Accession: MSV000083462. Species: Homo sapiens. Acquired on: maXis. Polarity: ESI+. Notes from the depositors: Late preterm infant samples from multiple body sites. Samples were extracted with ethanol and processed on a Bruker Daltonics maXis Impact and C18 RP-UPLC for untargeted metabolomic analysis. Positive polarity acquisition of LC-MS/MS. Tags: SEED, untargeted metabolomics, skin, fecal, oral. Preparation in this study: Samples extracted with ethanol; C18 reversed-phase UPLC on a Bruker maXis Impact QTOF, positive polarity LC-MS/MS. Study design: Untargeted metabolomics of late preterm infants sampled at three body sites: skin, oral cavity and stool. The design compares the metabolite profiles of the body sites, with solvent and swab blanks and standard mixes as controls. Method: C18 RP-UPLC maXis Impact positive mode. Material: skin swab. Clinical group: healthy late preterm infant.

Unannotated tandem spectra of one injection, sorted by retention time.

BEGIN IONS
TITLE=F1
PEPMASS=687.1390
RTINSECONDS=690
389.252 37
409.269 39
438.290 52
447.297 48
467.312 37
505.338 35
563.383 36
621.421 40
679.464 40
687.139 999
END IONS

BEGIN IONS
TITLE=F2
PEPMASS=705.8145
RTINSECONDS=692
232.117 55
365.137 999
366.141 220
409.269 69
438.291 62
445.285 58
447.303 60
467.319 92
686.796 60
705.813 674
END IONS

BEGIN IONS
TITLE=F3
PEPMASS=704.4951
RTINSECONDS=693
365.139 999
366.142 179
409.266 110
447.297 87
467.303 77
496.333 66
505.335 106
561.375 63
563.378 97
679.461 141
END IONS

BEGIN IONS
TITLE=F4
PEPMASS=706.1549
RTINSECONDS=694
203.095 65
365.137 672
366.142 161
380.254 63
409.264 74
447.300 59
467.306 60
621.426 77
679.464 63
706.149 999
END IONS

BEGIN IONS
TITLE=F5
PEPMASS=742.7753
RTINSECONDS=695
686.803 950
687.137 999
687.476 601
687.747 36
687.806 252
688.142 89
END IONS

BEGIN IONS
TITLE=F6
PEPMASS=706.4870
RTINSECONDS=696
232.114 46
365.137 435
366.142 113
409.270 64
438.290 72
447.298 47
467.307 69
563.378 54
621.426 48
706.486 999
END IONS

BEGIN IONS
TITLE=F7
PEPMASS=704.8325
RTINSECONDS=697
365.136 999
366.142 176
409.271 136
438.292 190
447.294 126
467.306 132
496.336 127
505.336 143
621.421 113
679.469 102
END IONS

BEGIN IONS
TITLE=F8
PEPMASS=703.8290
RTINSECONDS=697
186.124 215
365.136 999
380.251 287
389.253 217
409.267 273
438.289 252
447.297 236
467.315 367
496.336 267
679.462 229
END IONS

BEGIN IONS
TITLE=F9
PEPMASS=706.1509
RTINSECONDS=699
365.138 207
366.141 46
380.750 44
409.268 55
438.291 52
447.294 57
496.333 61
621.423 51
679.462 49
706.150 999
END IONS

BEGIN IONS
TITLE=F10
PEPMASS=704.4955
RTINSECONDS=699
365.139 999
389.254 238
409.270 248
438.291 291
447.293 231
467.312 337
496.331 274
505.337 202
621.427 233
679.467 323
END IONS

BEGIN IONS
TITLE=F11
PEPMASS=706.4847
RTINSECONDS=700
365.137 105
389.251 45
409.268 50
438.291 56
447.293 44
467.311 52
496.333 50
505.340 42
621.422 47
706.486 999
END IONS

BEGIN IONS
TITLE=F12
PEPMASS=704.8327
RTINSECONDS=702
365.139 999
409.270 713
438.289 807
447.295 992
467.310 761
467.814 547
496.332 683
563.377 621
621.422 633
679.463 742
END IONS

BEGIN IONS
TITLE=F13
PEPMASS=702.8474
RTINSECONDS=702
380.248 981
389.255 866
409.267 904
438.289 973
447.294 905
467.310 764
467.810 803
496.332 999
525.354 714
679.463 834
END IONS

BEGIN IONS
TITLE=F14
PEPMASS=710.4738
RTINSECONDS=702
365.139 182
366.141 75
679.462 22
706.151 22
706.482 149
706.818 999
707.156 742
707.489 462
707.823 117
708.162 68
END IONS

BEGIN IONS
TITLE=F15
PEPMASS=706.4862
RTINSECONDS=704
365.138 54
409.268 33
438.288 47
447.292 44
467.311 48
496.334 42
505.336 30
525.354 33
679.463 40
706.486 999
END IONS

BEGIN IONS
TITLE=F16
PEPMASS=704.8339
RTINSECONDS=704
365.137 999
380.248 540
409.268 622
438.289 856
447.297 816
467.310 556
496.331 701
563.380 543
621.422 630
679.465 679
END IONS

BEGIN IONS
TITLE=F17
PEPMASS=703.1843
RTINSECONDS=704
365.135 669
409.267 999
438.289 999
438.795 636
447.296 815
467.311 925
467.814 614
496.331 771
505.338 631
679.461 776
END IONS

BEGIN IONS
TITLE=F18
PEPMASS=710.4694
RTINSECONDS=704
365.137 135
366.142 35
706.489 109
706.819 999
707.154 727
707.487 336
707.821 104
708.154 33
END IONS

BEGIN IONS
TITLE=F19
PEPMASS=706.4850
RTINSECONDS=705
365.137 43
380.247 34
409.268 49
438.290 44
447.297 37
467.313 52
496.332 35
525.354 33
679.464 42
706.486 999
END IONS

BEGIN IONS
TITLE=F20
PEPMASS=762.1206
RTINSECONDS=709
706.151 969
706.486 999
706.819 651
707.156 345
707.483 143
END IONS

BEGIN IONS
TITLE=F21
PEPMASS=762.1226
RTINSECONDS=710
705.962 24
706.151 999
706.483 973
706.821 785
707.153 337
707.486 116
707.834 27
END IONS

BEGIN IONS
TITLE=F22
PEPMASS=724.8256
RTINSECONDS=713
409.267 172
437.278 119
445.272 113
467.308 165
505.343 87
679.460 121
706.155 104
706.498 102
706.826 102
724.825 999
END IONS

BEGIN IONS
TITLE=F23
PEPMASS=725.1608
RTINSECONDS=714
379.249 71
380.249 128
409.269 81
437.286 71
496.336 172
505.334 83
583.398 63
706.154 77
706.492 93
725.157 999
END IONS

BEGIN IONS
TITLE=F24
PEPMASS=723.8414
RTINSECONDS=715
117.093 904
174.076 463
438.792 645
447.296 999
466.311 463
505.337 631
563.381 667
621.418 640
679.462 504
706.478 763
END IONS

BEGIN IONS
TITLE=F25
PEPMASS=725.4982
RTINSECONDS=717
117.091 60
380.246 40
409.270 38
467.305 63
496.329 44
496.825 44
621.419 72
679.456 47
706.489 38
725.498 999
END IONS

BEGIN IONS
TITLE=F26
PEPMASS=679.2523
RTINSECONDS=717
337.107 358
338.103 56
339.113 46
365.136 999
366.142 197
367.145 61
677.419 58
END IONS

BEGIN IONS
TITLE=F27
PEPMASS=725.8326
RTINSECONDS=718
380.243 44
409.268 64
438.285 68
438.795 41
447.292 47
467.309 66
496.336 51
496.835 38
621.421 50
725.832 999
END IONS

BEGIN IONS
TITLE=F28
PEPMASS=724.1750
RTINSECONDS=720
157.106 621
380.247 706
409.269 746
438.288 941
467.311 999
496.330 857
505.334 661
554.371 848
563.377 879
679.460 928
END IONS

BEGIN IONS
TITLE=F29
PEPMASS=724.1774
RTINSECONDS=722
380.248 804
438.285 702
438.794 666
447.299 663
467.311 838
496.332 811
525.350 650
554.375 679
583.398 626
679.459 999
END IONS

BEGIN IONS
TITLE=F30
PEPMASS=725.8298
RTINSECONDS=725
157.104 17
380.242 28
409.258 19
438.289 25
447.302 20
467.811 21
496.331 24
505.335 23
621.421 18
725.830 999
END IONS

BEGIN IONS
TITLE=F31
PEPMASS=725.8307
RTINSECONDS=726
117.091 14
409.262 18
438.288 26
447.295 19
467.311 25
496.834 18
525.354 15
525.854 13
679.454 15
725.830 999
END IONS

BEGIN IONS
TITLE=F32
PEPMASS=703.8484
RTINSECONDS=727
99.081 163
108.086 307
115.075 326
117.092 417
157.123 158
175.131 252
190.902 150
233.174 160
365.137 999
366.138 162
END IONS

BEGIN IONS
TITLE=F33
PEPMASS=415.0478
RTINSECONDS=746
105.034 233
149.059 999
150.063 121
150.984 117
194.972 48
195.010 88
212.984 151
238.999 211
265.014 59
283.027 270
END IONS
